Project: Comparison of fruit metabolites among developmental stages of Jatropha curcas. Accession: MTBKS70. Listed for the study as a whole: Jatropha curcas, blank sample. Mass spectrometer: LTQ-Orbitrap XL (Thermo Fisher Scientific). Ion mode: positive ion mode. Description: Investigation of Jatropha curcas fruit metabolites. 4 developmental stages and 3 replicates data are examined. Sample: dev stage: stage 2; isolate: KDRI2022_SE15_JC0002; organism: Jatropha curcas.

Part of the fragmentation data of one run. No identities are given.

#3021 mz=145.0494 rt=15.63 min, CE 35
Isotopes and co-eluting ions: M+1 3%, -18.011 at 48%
126.9889  100; 116.9785  3; 103.9933  4; 99.0331  28; 74.9802  10

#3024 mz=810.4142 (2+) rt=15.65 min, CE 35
1222.5304  5; 1221.5049  8; 1166.5532  4; 1165.5503  12; 1164.5000  21; 1066.5188  4; 1065.4282  8; 994.4243  4; 802.5420  5; 801.8138  26; 793.9073  3; 793.1292  6; 788.9586  5; 788.1227  18; 737.5344  24; 736.5952  100; 722.6092  14; 680.6575  31; 679.8679  28; 666.5925  6; 665.9124  9

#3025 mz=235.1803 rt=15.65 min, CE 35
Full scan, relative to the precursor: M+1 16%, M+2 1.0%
166.0549  7; 87.0833  7; 86.0681  100

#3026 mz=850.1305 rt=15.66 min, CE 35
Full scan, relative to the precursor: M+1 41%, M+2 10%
817.9376  19; 817.2407  4; 814.1835  7; 809.1180  4; 800.8106  20; 799.9445  4; 783.0510  100; 764.7936  7; 498.9946  16; 480.8694  34; 463.1307  17

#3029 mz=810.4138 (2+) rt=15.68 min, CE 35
1222.5243  9; 1221.5344  13; 1166.5393  5; 1165.5004  20; 1164.4984  27; 1066.5167  6; 1065.4551  12; 994.3333  7; 802.5805  9; 801.8524  41; 794.1257  5; 793.3447  6; 788.5635  18; 787.8204  13; 737.2496  100; 736.3980  91; 727.6624  5; 723.1885  15; 722.3509  11; 681.1358  19; 680.0646  77; 666.1451  21

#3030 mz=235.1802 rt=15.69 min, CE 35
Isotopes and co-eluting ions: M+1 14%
166.1208  7; 87.1185  7; 86.0271  100

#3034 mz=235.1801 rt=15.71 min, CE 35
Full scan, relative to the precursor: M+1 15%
166.1323  6; 87.0586  5; 86.0779  100

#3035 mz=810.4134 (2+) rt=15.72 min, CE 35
1222.4971  9; 1221.4663  14; 1166.4725  6; 1165.5356  18; 1164.4998  29; 1066.4626  10; 1065.4506  12; 994.3841  7; 802.1011  38; 801.4387  10; 793.6339  8; 788.5880  14; 787.7988  14; 738.0248  10; 737.0616  100; 736.3738  89; 727.6609  6; 723.5846  5; 722.6360  21; 681.0795  20; 680.0461  75; 666.2653  20

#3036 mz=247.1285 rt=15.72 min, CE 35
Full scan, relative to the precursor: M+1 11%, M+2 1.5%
229.0144  100; 212.1065  13; 210.8690  21; 201.0950  49; 187.1152  5; 183.1272  9; 132.1228  9

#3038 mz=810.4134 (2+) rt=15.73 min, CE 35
1222.5730  5; 1221.4904  7; 1166.6002  5; 1165.5305  13; 1164.4355  21; 1066.4680  4; 1065.4766  8; 994.5322  5; 801.7838  12; 793.5847  6; 788.5634  8; 787.8525  7; 737.5543  17; 736.6208  100; 723.0738  10; 722.2953  8; 681.4545  3; 680.5220  33; 679.7679  26; 666.9562  5; 666.0529  14; 308.2006  4

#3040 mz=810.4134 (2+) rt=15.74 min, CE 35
1222.5575  5; 1221.5696  8; 1166.5927  4; 1165.5186  11; 1164.4501  18; 1066.4578  4; 1065.4873  7; 994.4733  4; 802.4966  9; 801.7603  22; 793.6774  6; 789.1470  4; 788.0805  15; 737.5529  18; 736.5917  100; 727.9060  4; 723.2999  4; 722.5067  12; 681.0111  10; 680.0910  49; 666.0649  11

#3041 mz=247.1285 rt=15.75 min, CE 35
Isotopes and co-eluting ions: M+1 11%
230.1327  9; 229.0222  100; 212.0971  18; 210.8619  24; 202.1895  3; 201.1397  60; 187.0412  8; 183.0416  12; 132.1106  16

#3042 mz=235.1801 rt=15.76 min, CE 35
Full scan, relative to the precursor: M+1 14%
166.0784  59; 151.1128  7; 87.0965  53; 86.0470  100

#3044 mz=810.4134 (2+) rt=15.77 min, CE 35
1222.5603  4; 1221.5146  8; 1166.5459  4; 1165.5188  12; 1164.4758  19; 1066.4207  4; 1065.4219  9; 994.4133  4; 802.1687  12; 801.3771  5; 793.9788  4; 793.2322  5; 788.1084  16; 737.5805  17; 736.5933  100; 723.6595  4; 723.0090  6; 722.3934  7; 681.4471  5; 680.4885  27; 679.8185  26; 666.0248  10

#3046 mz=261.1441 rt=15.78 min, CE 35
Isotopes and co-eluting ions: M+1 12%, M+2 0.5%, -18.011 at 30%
243.0695  100

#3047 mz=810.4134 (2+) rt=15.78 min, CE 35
1222.4443  9; 1221.5508  11; 1166.5042  6; 1165.5045  19; 1164.4471  27; 1066.4907  5; 1065.4397  12; 994.3412  7; 802.5033  14; 801.7545  39; 793.3103  11; 789.1205  5; 788.0863  28; 737.1397  100; 736.3649  100; 723.5432  6; 722.5722  17; 681.4438  5; 680.4989  49; 679.8192  42; 667.0165  6; 666.1010  21

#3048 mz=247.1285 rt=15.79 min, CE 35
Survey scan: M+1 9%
230.0873  3; 229.0525  100; 212.1169  12; 210.9152  24; 201.1696  45; 187.0360  5; 182.9933  7; 132.1241  9

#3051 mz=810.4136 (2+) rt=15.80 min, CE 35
1222.4807  8; 1221.4670  13; 1166.5498  6; 1165.5255  18; 1164.5249  34; 1066.4946  7; 1065.4709  13; 994.3400  6; 801.7508  21; 793.8651  6; 793.1011  10; 789.0862  5; 788.1045  30; 738.0685  6; 737.0663  96; 736.3156  100; 727.7289  7; 722.6614  21; 681.0732  17; 680.0989  85; 666.5633  15; 665.8096  10

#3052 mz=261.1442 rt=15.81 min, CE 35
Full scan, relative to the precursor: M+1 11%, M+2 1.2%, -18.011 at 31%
243.1086  100

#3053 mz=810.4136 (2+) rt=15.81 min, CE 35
1222.5415  5; 1221.5449  6; 1166.6168  3; 1165.5327  9; 1164.5261  19; 1066.4803  4; 1065.4832  8; 994.4170  4; 802.5503  7; 801.7818  26; 793.3640  7; 789.1409  4; 788.1171  16; 737.5569  18; 736.6155  100; 723.1472  9; 722.3748  7; 681.0981  11; 680.0833  46; 666.2198  12

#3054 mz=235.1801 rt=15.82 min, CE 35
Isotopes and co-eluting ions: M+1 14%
166.0464  58; 151.0132  8; 87.0706  53; 86.0701  100

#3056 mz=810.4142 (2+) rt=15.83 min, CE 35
1222.5396  9; 1221.4890  17; 1166.4824  6; 1165.4646  19; 1164.4904  32; 1066.4939  6; 1065.3982  11; 994.3569  7; 802.5203  5; 801.7401  21; 793.9510  8; 793.0795  8; 788.0687  25; 737.1176  100; 736.3790  90; 727.6926  5; 722.6799  22; 681.1150  17; 680.1032  83; 666.5823  13; 665.8196  13; 308.1414  6

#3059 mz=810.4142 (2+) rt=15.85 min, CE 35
1222.4691  5; 1221.5292  7; 1166.4945  4; 1165.4580  11; 1164.4323  17; 1066.4465  5; 1065.4445  10; 994.3696  4; 802.0654  27; 801.4052  5; 793.2859  5; 788.5397  11; 787.8112  8; 737.5936  19; 736.6367  100; 723.1949  7; 722.3784  8; 681.0336  13; 680.0541  48; 667.0535  4; 666.0979  11

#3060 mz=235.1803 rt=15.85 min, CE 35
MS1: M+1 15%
166.1081  48; 151.1466  7; 87.0411  44; 86.0289  100

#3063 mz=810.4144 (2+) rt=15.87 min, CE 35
1222.5845  4; 1221.5392  8; 1166.5062  4; 1165.5190  12; 1164.5039  18; 1066.4808  4; 1065.4147  8; 994.4885  3; 801.7473  11; 793.9861  4; 793.2321  6; 788.6268  10; 787.8865  9; 737.5635  15; 736.6489  100; 727.7001  4; 723.5272  3; 722.6480  13; 680.6051  35; 679.8059  27; 666.1258  13

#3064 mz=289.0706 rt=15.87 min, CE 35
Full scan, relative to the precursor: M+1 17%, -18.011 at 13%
272.0343  5; 271.0305  100; 262.1880  9; 261.0103  88; 259.0982  12; 247.1179  4; 243.0789  3; 179.0389  16; 171.1775  4; 162.8694  43; 150.9770  49; 139.0025  46; 136.0312  4; 135.0213  69; 127.0629  25; 123.0330  14; 111.0561  3

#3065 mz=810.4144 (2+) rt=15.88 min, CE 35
1222.5261  6; 1221.4690  7; 1166.5533  4; 1165.5488  12; 1164.4429  16; 1066.4056  5; 1065.4358  7; 994.3712  4; 802.5981  8; 801.7750  25; 793.0142  4; 789.0248  5; 788.1412  16; 737.6243  20; 736.6348  100; 727.7707  4; 723.1184  9; 722.4119  7; 680.5888  32; 679.7933  26; 666.0519  12

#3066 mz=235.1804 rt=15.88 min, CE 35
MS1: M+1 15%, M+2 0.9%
166.1680  57; 151.0751  6; 87.0420  45; 86.0607  100

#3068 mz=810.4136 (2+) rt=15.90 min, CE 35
1222.4905  9; 1221.5210  14; 1166.5028  8; 1165.4917  21; 1164.4760  36; 1066.5244  8; 1065.4771  15; 994.3459  9; 801.9848  24; 801.2877  7; 794.0805  8; 793.2620  6; 788.6905  18; 787.8455  18; 737.5153  39; 736.8930  72; 736.2874  100; 727.7170  6; 722.6252  20; 680.5876  60; 679.8323  53; 666.0952  23

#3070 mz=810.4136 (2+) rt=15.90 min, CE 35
1222.5607  8; 1221.5396  12; 1166.5337  6; 1165.5265  18; 1164.4895  26; 1066.3951  7; 1065.4530  12; 994.3235  6; 802.5217  10; 801.8370  38; 794.1096  7; 793.1248  9; 788.6788  14; 787.8094  13; 737.0690  100; 736.3022  81; 723.4740  6; 722.5710  20; 681.2520  19; 680.0607  77; 667.1498  5; 666.1392  20

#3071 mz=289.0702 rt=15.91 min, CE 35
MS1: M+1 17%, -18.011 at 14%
272.1356  8; 271.1259  100; 270.1752  5; 262.1288  12; 261.1215  85; 260.2653  7; 259.1152  14; 253.1803  5; 246.9066  6; 243.0632  5; 229.2195  5; 179.1258  15; 171.1370  11; 170.1236  5; 162.8672  49; 159.1219  5; 151.0600  54; 139.0206  49; 135.0265  81; 127.0162  28; 123.0136  15; 111.1249  4

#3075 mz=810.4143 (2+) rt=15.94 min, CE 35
1222.4955  5; 1221.5393  7; 1166.4688  4; 1165.4922  13; 1164.4858  19; 1066.4834  6; 1065.4323  7; 994.3403  5; 802.5400  7; 801.8255  25; 794.0243  4; 793.0943  5; 789.1656  4; 788.0921  17; 738.1025  6; 737.4355  16; 736.6025  100; 728.1044  4; 722.6696  14; 680.5557  33; 679.8158  23; 666.0905  13

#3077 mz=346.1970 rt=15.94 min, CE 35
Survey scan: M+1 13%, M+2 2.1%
328.0553  100; 310.0293  6; 229.1269  34; 211.1440  6; 201.1136  4; 118.0769  26

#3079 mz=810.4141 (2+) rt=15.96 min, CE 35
1222.5603  8; 1221.5790  12; 1165.4983  24; 1164.5128  30; 1066.5115  5; 1065.4827  14; 994.3716  6; 801.7797  23; 793.2714  8; 789.0207  8; 788.1433  20; 738.0017  8; 737.0454  86; 736.3477  100; 727.7095  6; 723.7243  5; 722.6080  20; 681.0629  17; 680.0898  73; 666.6028  14; 665.8198  12; 308.2143  5

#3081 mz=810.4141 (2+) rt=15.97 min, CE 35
1222.4810  8; 1221.5332  11; 1166.4636  7; 1165.4785  19; 1164.4668  33; 1066.5527  5; 1065.4858  15; 994.3230  7; 802.5588  9; 801.7696  39; 793.5546  11; 789.0950  6; 788.1512  25; 737.1540  90; 736.3464  100; 723.6736  6; 722.6430  19; 681.5919  6; 680.9423  14; 680.0847  83; 666.5620  11; 665.8138  11

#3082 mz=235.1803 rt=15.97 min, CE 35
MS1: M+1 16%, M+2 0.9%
218.1903  3; 166.1022  6; 86.0683  100

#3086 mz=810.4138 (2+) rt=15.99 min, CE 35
1222.5214  6; 1221.4611  8; 1166.5259  4; 1165.4844  13; 1164.4487  19; 1066.4762  6; 1065.4102  10; 994.3712  6; 801.8047  14; 793.2253  6; 788.8666  6; 788.0323  18; 737.5876  20; 736.6223  100; 735.9948  5; 728.1563  7; 723.2015  10; 722.4406  9; 680.5710  30; 679.8586  36; 666.5643  9; 665.7768  7

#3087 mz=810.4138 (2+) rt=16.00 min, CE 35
1222.5536  7; 1221.5591  12; 1165.6118  18; 1164.5149  29; 1066.4711  7; 1065.4487  12; 994.3932  7; 802.5584  11; 801.8145  38; 793.3459  6; 788.5131  15; 787.7944  13; 738.0292  8; 737.0572  100; 736.2997  83; 727.7306  5; 723.5616  5; 722.6229  19; 681.0658  17; 680.0955  75; 666.5169  13; 665.8143  10

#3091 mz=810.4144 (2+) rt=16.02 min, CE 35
1222.5861  5; 1221.5764  8; 1166.4465  5; 1165.5002  10; 1164.5457  18; 1066.4355  5; 1065.4491  8; 994.4438  4; 802.4244  3; 801.7508  10; 793.1457  5; 789.1201  4; 788.1412  17; 737.5807  15; 736.6017  100; 723.0908  8; 722.3587  7; 681.0835  7; 680.0790  49; 667.0771  3; 666.1473  12

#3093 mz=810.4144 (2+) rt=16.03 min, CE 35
1222.5862  5; 1221.4996  8; 1165.6425  11; 1164.5361  22; 1066.4551  4; 1065.4406  8; 994.4036  4; 802.5539  7; 801.8103  25; 794.0390  4; 793.1555  5; 789.0111  5; 788.0876  18; 737.5567  26; 736.5851  100; 728.0712  4; 723.0994  9; 722.4055  7; 681.0877  9; 680.0795  52; 666.0804  14; 456.3012  3

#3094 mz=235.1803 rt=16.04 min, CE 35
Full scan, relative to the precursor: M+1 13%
166.1532  6; 87.1015  7; 86.0442  100

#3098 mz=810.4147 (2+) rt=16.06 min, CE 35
1222.5115  7; 1221.5537  11; 1166.5144  7; 1165.4817  20; 1164.4756  33; 1066.4377  8; 1065.4656  13; 994.4001  10; 802.1408  48; 801.5236  17; 793.8394  7; 793.0588  8; 788.1069  28; 738.2115  9; 737.0892  100; 736.3726  91; 723.6128  6; 722.6025  20; 681.1100  22; 680.0231  82; 666.5142  14; 665.8517  9

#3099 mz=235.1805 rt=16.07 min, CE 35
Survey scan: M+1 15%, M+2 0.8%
166.1768  7; 87.0535  5; 86.0528  100

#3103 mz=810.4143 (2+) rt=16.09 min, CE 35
1222.5293  9; 1221.5582  11; 1166.5410  6; 1165.4688  22; 1164.4235  31; 1066.4346  7; 1065.4733  13; 994.3984  8; 802.5704  10; 801.7758  38; 793.1449  9; 788.6954  17; 787.8243  14; 738.0004  8; 737.0668  99; 736.3718  100; 723.6323  6; 722.6707  21; 681.1204  13; 680.1238  86; 666.6246  14; 665.8782  12

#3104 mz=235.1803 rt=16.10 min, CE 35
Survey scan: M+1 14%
166.0368  5; 87.0788  6; 86.0340  100

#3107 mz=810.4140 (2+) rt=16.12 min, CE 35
1222.4612  8; 1221.4907  13; 1166.5020  7; 1165.5459  21; 1164.5531  32; 1066.4479  8; 1065.4480  14; 994.4651  6; 801.9971  18; 801.3829  5; 793.3452  7; 789.1784  8; 788.1376  28; 738.0617  8; 737.0607  100; 736.3981  99; 727.7581  7; 722.6161  27; 681.0987  14; 680.1053  91; 667.0382  6; 666.0380  20

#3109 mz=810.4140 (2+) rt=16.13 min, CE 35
1222.5056  5; 1221.4474  8; 1166.5115  3; 1165.5085  11; 1164.4692  17; 1066.4077  5; 1065.4093  8; 994.3574  5; 802.5055  6; 801.7995  23; 793.6121  6; 789.0683  4; 788.1246  17; 737.6591  20; 736.6042  100; 727.8021  3; 723.0125  7; 722.4104  7; 680.6230  34; 679.8220  24; 666.6174  8; 665.8786  7

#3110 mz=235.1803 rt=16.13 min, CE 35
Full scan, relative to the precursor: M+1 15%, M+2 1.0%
166.0604  6; 87.0432  6; 86.0550  100

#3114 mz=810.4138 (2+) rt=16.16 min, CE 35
1222.5138  6; 1221.5331  10; 1166.5369  6; 1165.4717  19; 1164.4491  27; 1066.4930  7; 1065.3508  12; 994.4599  7; 801.9423  49; 793.9706  7; 793.0901  8; 788.5540  18; 787.8109  13; 737.0605  100; 736.3154  74; 727.7418  5; 723.6668  6; 722.5911  18; 681.1601  15; 680.1069  70; 666.5538  11; 665.8736  11

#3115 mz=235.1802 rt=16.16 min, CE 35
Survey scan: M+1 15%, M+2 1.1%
166.0555  6; 87.1166  5; 86.0622  100

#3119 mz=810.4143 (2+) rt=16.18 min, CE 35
1222.5336  7; 1221.5150  12; 1166.5602  9; 1165.4290  18; 1164.4308  27; 1066.4102  8; 1065.3849  13; 994.3459  6; 801.7905  24; 793.2220  8; 789.0595  10; 788.0867  25; 737.9672  7; 737.0233  100; 736.3047  94; 727.6564  8; 722.6644  19; 681.5167  5; 680.5503  43; 679.8515  50; 666.5602  16; 665.8369  10

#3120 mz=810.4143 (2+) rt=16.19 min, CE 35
1222.5156  6; 1221.5242  7; 1166.5469  5; 1165.5037  12; 1164.4309  18; 1066.4702  5; 1065.4419  8; 994.3714  4; 802.4982  9; 801.7576  24; 793.5118  7; 789.0067  4; 788.1025  16; 737.5314  25; 736.5939  100; 727.7819  3; 723.0569  7; 722.4160  7; 681.5131  4; 680.5305  32; 679.8058  26; 666.0913  15

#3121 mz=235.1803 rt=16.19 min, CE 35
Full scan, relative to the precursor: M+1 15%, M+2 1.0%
166.0903  5; 87.0625  6; 86.0418  100

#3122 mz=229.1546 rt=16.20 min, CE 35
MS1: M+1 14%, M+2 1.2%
210.9812  3; 116.0179  100; 86.0415  6; 70.0422  3

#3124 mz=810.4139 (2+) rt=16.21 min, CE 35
1222.5806  10; 1221.5791  13; 1165.5793  20; 1164.5371  30; 1066.4333  5; 1065.4426  10; 994.3562  7; 802.5319  5; 801.7293  23; 793.1204  7; 788.8134  10; 787.8685  12; 737.5732  25; 736.9482  60; 736.3289  100; 727.7042  6; 722.6060  21; 680.5199  41; 679.8079  40; 666.5254  9; 665.8315  10; 308.3206  5

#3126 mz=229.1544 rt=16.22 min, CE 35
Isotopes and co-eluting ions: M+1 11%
211.1355  4; 117.0390  5; 116.0281  100; 70.0359  3

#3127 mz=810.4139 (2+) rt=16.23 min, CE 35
1222.5214  6; 1221.5854  11; 1166.5455  6; 1165.5114  18; 1164.4751  29; 1066.4788  7; 1065.4607  10; 994.4209  7; 802.0453  41; 801.4361  7; 793.7912  5; 793.1325  7; 789.0673  5; 788.1188  25; 737.1116  100; 736.3840  82; 723.1580  12; 722.3608  13; 681.0939  18; 680.0597  64; 666.9704  5; 666.1246  17

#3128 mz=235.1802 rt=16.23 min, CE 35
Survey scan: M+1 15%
166.0515  70; 150.9795  9; 87.0569  53; 86.0519  100

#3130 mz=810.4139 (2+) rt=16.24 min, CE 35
1222.5745  5; 1221.5117  7; 1166.5127  4; 1165.4883  10; 1164.5094  19; 1066.5175  5; 1065.4055  7; 994.4175  4; 802.0132  12; 794.0257  4; 793.1469  5; 788.5512  9; 787.7935  6; 737.6020  17; 736.5851  100; 727.7003  3; 723.1017  7; 722.4872  9; 681.0267  10; 680.0142  48; 666.0837  12

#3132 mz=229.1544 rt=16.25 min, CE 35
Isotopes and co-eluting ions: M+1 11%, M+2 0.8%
211.1535  4; 117.0561  5; 116.0441  100; 86.0603  5; 70.0132  3

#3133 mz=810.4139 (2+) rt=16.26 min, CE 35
1222.5963  7; 1221.4578  9; 1166.5325  7; 1165.5031  17; 1164.4261  26; 1066.4923  7; 1065.4496  12; 994.4018  5; 801.9309  46; 793.1990  8; 789.0873  5; 788.1114  20; 738.0900  9; 737.1149  69; 736.4788  100; 727.5945  5; 723.0704  11; 722.4186  9; 680.6465  42; 679.8629  38; 666.6838  11; 665.8568  11

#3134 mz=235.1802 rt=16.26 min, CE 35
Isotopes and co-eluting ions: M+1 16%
166.0999  45; 151.0807  6; 87.0588  39; 86.0786  100

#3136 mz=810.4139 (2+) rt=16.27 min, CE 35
1222.6085  7; 1221.5835  13; 1166.4985  5; 1165.5027  17; 1164.4919  30; 1066.4819  7; 1065.4961  15; 994.3974  6; 801.7461  21; 793.9855  5; 793.1816  10; 789.0461  8; 788.0792  25; 737.1375  91; 736.3771  100; 727.7452  6; 723.1021  14; 722.3585  12; 681.0678  16; 680.0527  77; 666.1750  17; 308.1271  5
